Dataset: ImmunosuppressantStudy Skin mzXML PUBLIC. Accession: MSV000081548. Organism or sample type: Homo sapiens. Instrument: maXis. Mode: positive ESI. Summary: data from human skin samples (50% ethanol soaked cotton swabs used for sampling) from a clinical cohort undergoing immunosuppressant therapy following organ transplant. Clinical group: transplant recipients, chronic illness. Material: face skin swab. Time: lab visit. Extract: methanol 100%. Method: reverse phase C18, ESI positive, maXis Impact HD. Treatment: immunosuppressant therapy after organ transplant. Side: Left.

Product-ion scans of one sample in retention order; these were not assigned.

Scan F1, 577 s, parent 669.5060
x 669.4995 h 56 | x 667.7803 h 27 | x 666.7687 h 17 |
x 602.5127 h 13 | x 415.2753 h 13 | x 387.2547 h 12 |
x 385.2338 h 100 | x 361.2348 h 19 | x 359.2168 h 15 |
x 345.2397 h 15 | x 333.1726 h 16 | x 311.2939 h 14 |
x 294.1817 h 18 | x 293.1726 h 24 | x 283.1634 h 12 |
x 195.0979 h 24 | x 167.1089 h 16 | x 149.0972 h 11

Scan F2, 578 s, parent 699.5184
x 699.5157 h 28 | x 697.5325 h 12 | x 631.4915 h 13 |
x 573.4515 h 15 | x 417.2603 h 11 | x 415.2834 h 12 |
x 402.2298 h 24 | x 401.2263 h 50 | x 387.1963 h 14 |
x 362.2365 h 31 | x 361.2353 h 100 | x 312.2977 h 10 |
x 311.2926 h 10 | x 309.2780 h 50 | x 303.2257 h 10 |
x 277.1388 h 10 | x 217.1588 h 11 | x 217.1200 h 11

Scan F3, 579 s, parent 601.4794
x 601.4778 h 40 | x 599.5367 h 6 | x 348.2232 h 7 |
x 347.2192 h 14 | x 344.2266 h 6 | x 343.2206 h 10 |
x 329.1588 h 7 | x 318.2106 h 5 | x 275.1619 h 6 |
x 263.1568 h 11 | x 262.1480 h 25 | x 261.1449 h 100 |
x 259.1087 h 5 | x 253.2138 h 5 | x 205.0710 h 4 |
x 163.1165 h 5 | x 121.0626 h 5 | x 95.0847 h 4

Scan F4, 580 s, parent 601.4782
x 601.4802 h 39 | x 599.4651 h 6 | x 515.4408 h 4 |
x 391.2407 h 4 | x 343.2225 h 7 | x 319.1833 h 4 |
x 290.1742 h 4 | x 289.1715 h 6 | x 262.1478 h 13 |
x 261.1468 h 100 | x 259.1313 h 5 | x 223.0916 h 4 |
x 179.1429 h 4 | x 151.1096 h 4 | x 145.1003 h 5 |
x 126.1015 h 5 | x 123.1138 h 5 | x 123.0387 h 4

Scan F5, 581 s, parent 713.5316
x 713.5346 h 67 | x 711.5158 h 20 | x 429.2624 h 17 |
x 427.2346 h 12 | x 404.2513 h 7 | x 403.2434 h 22 |
x 402.2320 h 21 | x 401.2296 h 100 | x 400.2178 h 15 |
x 399.2142 h 14 | x 375.2459 h 8 | x 311.2923 h 23 |
x 267.1197 h 10 | x 263.1604 h 10 | x 261.1516 h 8 |
x 205.0822 h 9 | x 159.1178 h 8 | x 151.1118 h 8

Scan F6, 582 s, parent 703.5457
x 703.5476 h 53 | x 701.5355 h 80 | x 701.4623 h 17 |
x 700.5320 h 27 | x 402.2366 h 23 | x 392.2519 h 26 |
x 391.2455 h 100 | x 391.1842 h 13 | x 389.2269 h 15 |
x 375.2152 h 13 | x 362.2369 h 17 | x 361.2352 h 43 |
x 355.0562 h 13 | x 333.2113 h 12 | x 317.1744 h 12 |
x 309.2739 h 18 | x 123.0417 h 13 | x 111.1138 h 13

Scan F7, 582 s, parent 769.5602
x 769.5628 h 100 | x 767.5777 h 14 | x 767.5603 h 19 |
x 766.5951 h 13 | x 713.4818 h 16 | x 513.3512 h 14 |
x 502.3880 h 11 | x 487.3040 h 12 | x 486.2869 h 43 |
x 485.2917 h 61 | x 445.2434 h 11 | x 433.2250 h 11 |
x 373.1966 h 10 | x 353.2187 h 13 | x 307.1660 h 10 |
x 227.1253 h 18 | x 151.1096 h 10 | x 101.0697 h 10

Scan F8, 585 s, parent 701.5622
x 701.5605 h 56 | x 699.5298 h 27 | x 699.4429 h 8 |
x 698.5545 h 11 | x 631.4651 h 11 | x 403.2413 h 17 |
x 402.2271 h 18 | x 401.2306 h 37 | x 391.2477 h 12 |
x 389.2282 h 13 | x 377.2329 h 13 | x 375.2152 h 13 |
x 362.2369 h 33 | x 361.2356 h 100 | x 359.2221 h 13 |
x 319.1851 h 8 | x 309.2795 h 15 | x 233.1616 h 8

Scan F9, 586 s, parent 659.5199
x 659.5213 h 51 | x 657.5093 h 29 | x 401.2664 h 10 |
x 375.2507 h 16 | x 362.2369 h 25 | x 361.2353 h 100 |
x 359.2234 h 23 | x 345.2433 h 14 | x 345.2032 h 17 |
x 343.1858 h 12 | x 329.1524 h 14 | x 321.1620 h 19 |
x 319.1950 h 14 | x 318.1725 h 12 | x 317.1726 h 65 |
x 310.2821 h 15 | x 309.2803 h 72 | x 249.1057 h 11

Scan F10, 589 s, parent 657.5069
x 657.5059 h 29 | x 655.5065 h 5 | x 587.4630 h 7 |
x 374.2355 h 3 | x 373.2365 h 5 | x 362.2419 h 4 |
x 361.2350 h 18 | x 359.2216 h 5 | x 347.2172 h 3 |
x 345.2419 h 3 | x 343.2234 h 5 | x 318.1750 h 12 |
x 317.1726 h 100 | x 315.1522 h 3 | x 311.2936 h 3 |
x 310.2758 h 5 | x 213.1130 h 3 | x 105.0737 h 3

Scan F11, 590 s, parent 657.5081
x 657.5070 h 24 | x 655.4905 h 9 | x 654.5394 h 7 |
x 587.4624 h 14 | x 373.2300 h 12 | x 362.2383 h 5 |
x 361.2358 h 24 | x 346.2136 h 6 | x 345.2012 h 6 |
x 343.2281 h 5 | x 319.1820 h 4 | x 318.1754 h 26 |
x 317.2472 h 4 | x 317.1727 h 100 | x 309.2769 h 5 |
x 195.1003 h 4 | x 167.1077 h 5 | x 151.1119 h 5

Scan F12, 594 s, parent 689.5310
x 689.5300 h 100 | x 687.5155 h 59 | x 686.5002 h 11 |
x 686.4395 h 24 | x 475.0445 h 10 | x 471.3883 h 11 |
x 375.2538 h 19 | x 375.2105 h 10 | x 365.1798 h 12 |
x 361.2327 h 17 | x 346.2011 h 11 | x 297.2716 h 10 |
x 269.2501 h 12 | x 267.1200 h 20 | x 255.2318 h 30 |
x 210.9008 h 10 | x 209.1576 h 11 | x 195.0997 h 14

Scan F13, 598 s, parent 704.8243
x 649.4137 h 7 | x 504.7566 h 8 | x 500.9608 h 7 |
x 430.9110 h 15 | x 397.3785 h 8 | x 362.9234 h 47 |
x 322.0967 h 7 | x 294.9393 h 15 | x 234.1495 h 7 |
x 229.1003 h 8 | x 227.9570 h 10 | x 227.0192 h 7 |
x 226.9913 h 14 | x 226.9510 h 100 | x 158.9639 h 56 |
x 158.9325 h 9 | x 99.0474 h 8 | x 90.9767 h 12
